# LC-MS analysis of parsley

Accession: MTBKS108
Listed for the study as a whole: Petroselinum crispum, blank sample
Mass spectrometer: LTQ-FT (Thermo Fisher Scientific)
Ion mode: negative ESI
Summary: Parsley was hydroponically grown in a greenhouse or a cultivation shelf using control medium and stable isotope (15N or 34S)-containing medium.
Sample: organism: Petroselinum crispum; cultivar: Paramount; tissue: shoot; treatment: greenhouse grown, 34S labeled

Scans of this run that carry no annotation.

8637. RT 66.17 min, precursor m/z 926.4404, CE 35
# m/z;RA
308.341;30
327.132;34
545.367;90
555.341;22
562.375;94
563.460;86
588.331;55
649.044;21
650.528;33
694.393;80
764.299;26
777.637;33
794.315;146
795.407;845
821.350;64
822.214;24
838.460;67
839.421;706
864.446;62
865.325;78
866.384;24
882.396;999
883.435;34
903.726;31
908.421;257

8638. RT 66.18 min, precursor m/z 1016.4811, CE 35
# m/z;RA
290.119;95
306.125;154
308.102;999
348.296;120
554.455;45
626.359;33
685.800;148
709.677;27
713.585;99
715.155;39
731.692;92
832.578;39
882.324;93
918.364;45
928.587;72
953.875;54
954.767;54
970.147;79
972.630;71
980.347;86
986.852;51
997.808;51
998.543;33

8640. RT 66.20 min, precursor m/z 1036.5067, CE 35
# m/z;RA
308.148;721
323.121;75
455.393;27
473.493;32
586.108;33
587.202;165
588.109;88
605.516;24
606.117;75
705.816;47
727.717;41
745.644;55
783.319;68
845.357;45
856.555;35
860.749;32
872.014;72
907.264;123
949.464;25
956.414;109
974.168;392
974.919;55
982.453;185
992.808;56
998.636;121
1000.095;302
1016.142;44
1018.257;999

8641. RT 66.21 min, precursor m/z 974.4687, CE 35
# m/z;RA
290.230;84
306.121;58
308.159;999
462.355;29
685.427;33
714.224;34
742.341;38
773.961;26
828.333;24
832.470;40
834.245;24
854.219;45
894.451;30
912.341;74
930.618;28
956.290;166

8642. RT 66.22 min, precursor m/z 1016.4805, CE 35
# m/z;RA
290.336;52
308.082;999
485.058;49
607.502;49
612.509;88
655.579;80
729.702;68
791.317;20
887.664;29
922.810;49
929.779;68
941.958;63
970.700;71
972.401;173
980.450;51
988.454;51
998.266;515
1000.910;68

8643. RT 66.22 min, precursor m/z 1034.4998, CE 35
# m/z;RA
306.139;843
307.976;236
669.321;66
703.834;334
704.522;162
712.108;51
840.796;152
905.398;170
936.344;76
954.327;159
972.412;999
974.310;69
980.384;157
990.293;131
998.432;303
1004.371;109
1016.266;876
1016.907;97

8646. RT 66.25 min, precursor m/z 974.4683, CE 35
# m/z;RA
290.199;37
305.991;70
308.116;999
643.290;63
680.288;21
747.229;20
808.359;29
812.610;30
912.534;89
956.291;363

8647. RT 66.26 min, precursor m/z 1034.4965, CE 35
# m/z;RA
288.221;41
306.058;381
308.044;80
347.948;40
376.120;26
586.498;24
587.115;46
593.568;27
641.028;88
702.236;71
703.632;85
724.849;105
725.456;33
782.204;46
875.766;34
887.795;68
905.193;93
931.079;32
954.595;75
960.695;28
972.726;223
980.527;59
987.938;22
997.972;93
998.748;22
1011.926;63
1016.166;999
1016.775;96

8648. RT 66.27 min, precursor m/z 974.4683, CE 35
# m/z;RA
272.290;38
290.284;38
308.133;999
309.062;260
429.507;56
445.798;42
578.236;58
673.355;29
721.175;25
739.216;79
745.276;91
797.515;73
823.101;25
833.336;51
886.781;48
913.427;278
915.707;62
928.900;47
939.391;71
943.315;40
957.336;512

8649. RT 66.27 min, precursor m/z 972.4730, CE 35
# m/z;RA
306.140;999
477.308;48
503.241;30
588.082;26
809.290;41
855.972;22
867.397;93
897.454;31
910.341;198
923.579;105
926.860;26
927.734;24
928.625;72
936.400;22
953.369;137
954.258;380

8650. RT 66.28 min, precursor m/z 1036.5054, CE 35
# m/z;RA
308.183;197
309.194;218
328.094;69
519.375;82
545.239;282
588.086;216
589.245;118
710.460;158
739.540;171
763.577;59
764.315;91
805.348;58
816.313;87
829.303;177
851.191;81
871.313;69
872.718;63
908.252;344
941.384;86
957.853;140
974.145;392
975.351;999
983.414;265
1001.374;514
1003.490;217
1015.458;76
1018.585;358
1019.368;956

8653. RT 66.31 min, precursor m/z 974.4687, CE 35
# m/z;RA
306.097;76
308.156;999
309.272;137
525.365;24
544.792;68
549.060;27
565.100;21
597.215;37
605.150;59
681.348;58
720.983;42
828.286;30
884.984;78
899.690;41
910.533;22
913.732;139
936.464;65
957.242;263

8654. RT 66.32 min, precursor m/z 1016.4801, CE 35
# m/z;RA
290.008;136
308.048;999
309.218;449
471.467;63
553.450;131
610.771;53
765.570;58
897.739;114
901.218;63
905.639;109
955.564;73
970.760;79
973.357;58
981.156;63
984.598;98
986.522;140
999.480;731

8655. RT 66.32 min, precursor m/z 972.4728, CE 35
# m/z;RA
288.262;29
306.193;999
370.401;31
547.214;24
568.059;53
606.038;31
648.486;77
684.408;129
747.580;79
843.489;26
885.127;278
893.044;39
910.756;104
912.249;63
928.446;124
954.198;694

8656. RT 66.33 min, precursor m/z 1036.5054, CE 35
# m/z;RA
305.695;80
308.047;999
377.390;67
532.166;32
547.288;62
589.297;90
659.083;147
681.387;206
710.636;42
711.333;39
780.304;29
781.650;180
856.235;67
863.673;39
892.685;55
908.729;63
933.262;199
939.670;63
950.866;41
954.605;39
957.292;121
974.965;132
975.615;221
978.879;85
1001.291;355
1018.202;49
1019.287;816

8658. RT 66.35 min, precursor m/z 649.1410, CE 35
# m/z;RA
397.334;36
561.425;24
588.440;42
605.182;999
626.989;57

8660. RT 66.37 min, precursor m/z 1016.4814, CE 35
# m/z;RA
291.303;53
306.328;94
308.155;999
309.146;165
599.262;70
763.313;66
955.518;207
957.621;59
958.425;26
969.096;62
973.091;24
973.933;117
998.216;101
999.233;500

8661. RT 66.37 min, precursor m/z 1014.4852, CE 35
# m/z;RA
288.101;31
306.218;999
561.464;78
586.255;23
619.310;36
684.821;29
688.649;37
729.702;41
764.870;55
816.628;48
826.427;161
839.597;84
885.621;89
929.456;31
952.276;433
970.442;227
996.375;528

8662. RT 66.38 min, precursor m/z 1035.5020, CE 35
# m/z;RA
306.010;645
307.248;85
308.037;43
473.249;340
516.668;76
587.269;267
597.942;100
617.285;57
642.342;62
699.142;114
703.601;57
704.750;47
728.581;156
754.465;169
780.304;104
850.568;249
853.680;71
906.433;43
945.377;62
954.928;204
959.334;123
973.498;401
981.590;66
991.584;94
999.125;340
1012.968;140
1017.345;999
1018.222;121

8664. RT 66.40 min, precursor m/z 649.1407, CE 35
# m/z;RA
398.222;71
535.535;22
602.873;43
603.730;41
605.258;999
626.322;31
630.483;29
631.338;39

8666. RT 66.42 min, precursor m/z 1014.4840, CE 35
# m/z;RA
306.024;999
681.335;28
683.593;115
730.016;39
808.551;24
821.782;20
851.767;31
860.204;72
862.499;73
878.763;98
883.347;23
928.086;49
952.425;252
954.389;31
970.340;108
996.117;199
996.865;136

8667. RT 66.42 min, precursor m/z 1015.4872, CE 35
# m/z;RA
306.096;999
307.070;85
373.241;72
545.411;188
671.108;100
683.771;104
789.479;109
886.611;71
909.466;38
915.745;64
923.248;72
950.512;63
953.695;138
970.902;71
988.481;157
997.435;236

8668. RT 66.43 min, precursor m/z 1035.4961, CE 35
# m/z;RA
306.114;932
307.268;494
308.096;153
309.315;57
473.135;134
563.124;222
587.157;273
605.220;391
762.699;46
782.653;121
866.073;127
878.102;52
906.636;63
955.656;57
958.251;75
973.330;611
977.337;57
991.205;75
999.109;399
1016.466;133
1017.450;999

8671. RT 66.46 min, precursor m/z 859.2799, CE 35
# m/z;RA
727.207;999

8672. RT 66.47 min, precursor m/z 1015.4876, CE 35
# m/z;RA
287.897;181
306.219;999
307.263;337
591.299;171
685.569;162
713.377;68
751.625;103
871.729;86
934.962;54
953.399;212
971.202;45
996.999;433
997.687;166
999.340;73

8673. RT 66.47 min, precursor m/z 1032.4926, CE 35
# m/z;RA
306.090;130
619.170;177
620.469;305
629.273;308
670.212;162
776.545;275
780.406;260
867.434;206
901.488;281
934.548;853
952.486;163
970.568;198
971.191;162
985.773;787
988.309;999
996.623;465

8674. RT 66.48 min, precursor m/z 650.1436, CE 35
# m/z;RA
355.912;28
441.484;35
464.332;22
467.519;24
516.154;28
528.472;31
562.950;95
576.247;76
578.344;25
582.476;25
604.239;219
605.086;63
606.342;999
607.272;25
627.800;76
632.221;106

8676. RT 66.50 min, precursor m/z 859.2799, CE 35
# m/z;RA
727.153;999

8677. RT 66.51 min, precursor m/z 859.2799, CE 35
# m/z;RA
727.530;278
728.255;999

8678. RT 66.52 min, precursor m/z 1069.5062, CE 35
# m/z;RA
796.514;774
883.437;23
939.910;108
940.521;999
1051.361;541

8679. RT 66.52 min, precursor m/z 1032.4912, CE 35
# m/z;RA
616.039;254
641.416;302
758.386;286
780.812;271
802.156;223
821.980;254
867.374;218
908.480;381
952.407;302
977.907;270
983.913;128
996.776;254
1013.724;840
1014.455;999

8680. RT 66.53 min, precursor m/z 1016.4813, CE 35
# m/z;RA
308.065;999
308.909;90
310.311;158
404.104;128
546.050;47
620.450;140
641.231;137
715.441;103
836.151;120
844.467;43
855.419;52
861.292;64
882.230;125
883.915;81
899.846;52
905.007;174
916.476;52
931.506;103
952.482;60
956.350;260
971.802;217
978.227;212
982.604;97
998.240;156
999.901;371

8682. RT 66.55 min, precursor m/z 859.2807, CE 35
# m/z;RA
727.324;164
728.249;999

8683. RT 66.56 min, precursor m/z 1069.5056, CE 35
# m/z;RA
795.863;89
796.543;673
938.721;29
940.503;999
1033.059;22
1051.377;486

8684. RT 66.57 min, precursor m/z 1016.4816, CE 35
# m/z;RA
300.304;36
308.039;999
309.027;435
309.950;84
355.240;53
534.385;104
546.930;121
580.475;48
595.407;28
687.404;86
698.216;145
732.499;89
749.436;73
907.463;40
930.582;56
937.927;49
946.385;48
954.924;92
956.835;56
971.553;133
972.203;76
998.894;53
999.958;60
1000.598;52

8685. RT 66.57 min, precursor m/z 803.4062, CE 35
# m/z;RA
379.213;23
397.318;39
591.459;81
663.216;27
711.969;28
756.746;36
757.621;72
780.737;37
785.419;999

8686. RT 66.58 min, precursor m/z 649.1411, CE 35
# m/z;RA
313.923;45
333.214;36
414.259;33
431.446;20
505.434;21
512.000;29
547.597;24
603.938;243
605.458;115
606.259;999
608.016;49
613.378;27
618.697;21
629.719;29
630.353;29
631.359;181
632.260;36
634.386;46

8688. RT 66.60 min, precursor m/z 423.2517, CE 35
# m/z;RA
255.223;999

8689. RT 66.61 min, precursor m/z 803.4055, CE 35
# m/z;RA
397.261;37
497.367;27
533.872;34
591.167;56
609.309;43
673.468;21
674.849;30
711.664;24
715.224;20
740.358;22
757.137;54
757.740;66
759.190;106
781.125;38
785.349;999

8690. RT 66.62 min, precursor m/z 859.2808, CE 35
# m/z;RA
727.146;103
728.257;288
729.264;999
799.036;37
824.461;26

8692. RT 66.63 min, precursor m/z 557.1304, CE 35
# m/z;RA
163.142;37
471.022;21
510.713;33
513.090;999
539.478;32

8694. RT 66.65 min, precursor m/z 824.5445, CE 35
# m/z;RA
764.398;999

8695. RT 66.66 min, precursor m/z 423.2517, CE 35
# m/z;RA
255.222;999

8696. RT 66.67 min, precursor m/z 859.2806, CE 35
# m/z;RA
560.280;22
685.407;31
727.340;74
728.168;178
729.154;999
815.588;21
817.380;22

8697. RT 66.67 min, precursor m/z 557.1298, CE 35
# m/z;RA
293.039;20
471.177;52
497.042;29
510.489;32
513.229;999
538.516;30
539.317;23

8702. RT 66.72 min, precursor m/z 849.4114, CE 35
# m/z;RA
289.055;182
415.353;182
509.332;468
539.146;454
567.319;228
605.175;426
606.486;305
631.143;124
633.528;228
669.531;345
686.488;445
715.530;152
717.508;365
761.353;213
762.664;159
763.642;182
777.302;167
803.713;999
821.158;318
829.638;435
831.477;151

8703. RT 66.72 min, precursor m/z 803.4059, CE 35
# m/z;RA
254.129;24
397.312;24
398.136;33
525.160;24
590.958;37
591.918;46
610.054;32
665.914;26
676.588;30
679.617;21
691.347;20
716.490;35
755.197;20
757.390;183
758.577;177
759.551;20
760.310;36
776.494;20
786.491;999

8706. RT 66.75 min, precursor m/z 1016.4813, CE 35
# m/z;RA
290.015;32
306.141;46
308.118;999
851.503;33
862.236;24
954.436;65
980.902;34
985.843;23
998.271;207

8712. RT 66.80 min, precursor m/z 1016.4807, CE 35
# m/z;RA
307.123;65
308.225;999
827.715;73
879.278;25
897.167;21
918.849;41
924.516;38
954.351;71
972.281;76
977.135;22
998.212;291
1001.001;51

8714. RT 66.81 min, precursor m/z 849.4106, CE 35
# m/z;RA
242.141;129
325.314;140
381.146;183
486.218;140
539.075;379
571.384;320
577.111;151
605.108;137
669.385;151
711.243;207
731.054;227
737.524;202
761.311;141
762.167;204
765.237;162
785.398;289
787.287;256
789.485;195
791.323;258
802.312;476
803.792;140
805.330;999
813.151;162
820.531;668
821.456;180
829.591;302
830.464;183
831.498;843

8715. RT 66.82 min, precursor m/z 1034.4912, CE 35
# m/z;RA
306.329;134
307.960;41
443.878;36
470.978;62
564.359;67
701.791;60
703.502;999
704.655;120
724.157;107
800.197;52
872.217;169
914.068;190
916.427;123
932.982;247
946.078;214
946.719;394
952.409;241
958.231;78
972.932;78
974.130;36
986.873;98
987.723;78
990.047;36
990.660;62
1016.768;201
